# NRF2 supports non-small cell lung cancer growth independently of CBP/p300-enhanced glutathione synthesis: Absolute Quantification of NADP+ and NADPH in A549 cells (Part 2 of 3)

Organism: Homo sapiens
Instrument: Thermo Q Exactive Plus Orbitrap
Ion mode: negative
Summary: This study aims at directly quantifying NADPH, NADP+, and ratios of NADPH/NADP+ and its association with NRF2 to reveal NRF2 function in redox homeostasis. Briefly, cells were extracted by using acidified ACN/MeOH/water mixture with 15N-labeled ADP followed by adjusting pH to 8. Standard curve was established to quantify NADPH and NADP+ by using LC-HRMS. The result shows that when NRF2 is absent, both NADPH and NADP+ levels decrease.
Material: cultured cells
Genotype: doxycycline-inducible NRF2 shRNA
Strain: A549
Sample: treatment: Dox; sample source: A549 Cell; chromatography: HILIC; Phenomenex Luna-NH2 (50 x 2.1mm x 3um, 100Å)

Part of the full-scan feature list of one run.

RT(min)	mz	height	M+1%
1.16	298.752	2.0e5	-
1.16	272.795	1.3e5	-
1.16	326.760	1.2e5	-
1.16	175.965	8.6e4	-
1.16	328.757	8.6e4	-
1.16	257.820	8.5e4	-
1.16	340.737	8.3e4	-
1.16	316.723	8.2e4	-
1.16	198.925	6.8e4	-
1.16	242.847	6.6e4	-
1.16	286.912	1.9e6	-
1.16	209.934	1.3e6	-
1.16	288.909	9.0e5	-
1.16	210.843	6.4e5	-
1.16	233.924	6.0e5	-
1.16	226.817	5.4e5	-
1.16	292.892	4.6e5	-
1.16	234.921	4.5e5	-
1.16	300.749	3.1e5	-
1.16	287.912	2.9e5	-
1.16	228.814	2.8e5	-
1.16	262.784	2.4e5	-
1.16	302.746	2.1e5	-
1.16	364.890	2.0e5	-
1.16	289.909	1.5e5	-
1.16	214.914	1.4e5	-
1.16	293.891	1.1e5	-
1.16	366.886	1.1e5	-
1.16	304.744	1.0e5	-
1.16	212.936	9.7e4	-
1.16	290.906	9.5e4	-
1.16	310.902	9.3e4	-
1.16	230.811	7.4e4	-
1.16	370.869	6.6e4	-
1.17	286.772	4.3e5	-
1.17	224.820	3.9e5	-
1.17	212.840	3.4e5	-
1.17	264.781	1.4e5	-
1.17	280.755	1.3e5	-
1.17	244.788	1.1e5	-
1.17	292.946	7.7e4	-
1.17	214.837	7.4e4	-
1.17	418.664	6.9e4	-
1.17	150.887	1.5e6	-
1.17	208.846	5.0e5	-
1.17	242.790	1.9e5	-
1.17	278.758	1.7e5	-
1.17	276.761	9.7e4	-
1.17	156.878	7.6e4	-
1.17	318.720	6.9e4	-
1.18	154.881	5.7e5	-
1.18	199.038	3.8e5	-
1.18	166.861	2.8e5	-
1.18	184.832	1.4e5	-
1.18	240.793	1.3e5	-
1.18	170.855	1.2e5	-
1.18	335.903	1.1e5	-
1.18	237.005	7.0e4	-
1.18	152.884	1.6e6	-
1.18	315.905	7.6e4	-
1.19	134.895	7.7e5	-
1.19	168.858	3.1e5	-
1.19	182.835	1.5e5	-
1.19	269.979	1.4e5	-
1.19	206.823	3.0e5	-
1.19	392.960	1.9e5	-
1.19	222.797	1.1e5	-
1.20	112.896	9.0e5	-
1.20	204.826	5.3e5	-
1.20	218.802	1.4e5	-
1.20	226.969	2.4e5	-
1.20	271.975	7.0e4	-
1.21	245.043	1.8e5	-
1.21	391.964	9.3e4	-
1.21	266.957	8.1e4	-
1.21	436.890	7.6e4	-
1.23	140.976	1.8e5	-
1.23	70.946	1.6e5	-
1.25	150.861	2.0e5	-
1.25	434.893	1.4e5	45
1.25	92.925	2.5e5	-
1.25	380.906	2.4e5	25
1.25	304.946	1.3e5	-
1.25	379.910	1.1e5	-
1.25	433.897	7.8e4	-
1.26	130.890	7.3e5	-
1.26	202.829	4.1e5	-
1.26	92.925	2.8e5	-
1.26	220.800	1.9e5	-
1.26	301.932	8.5e4	-
1.26	142.973	1.8e5	-
1.26	87.973	1.3e5	-
1.26	195.976	1.1e5	-
1.26	193.979	9.3e4	-
1.26	89.970	9.3e4	-
1.26	487.284	9.2e4	28
1.26	114.895	8.6e4	-
1.26	200.932	7.1e4	-
1.27	72.943	1.1e5	-
1.27	233.048	1.1e5	-
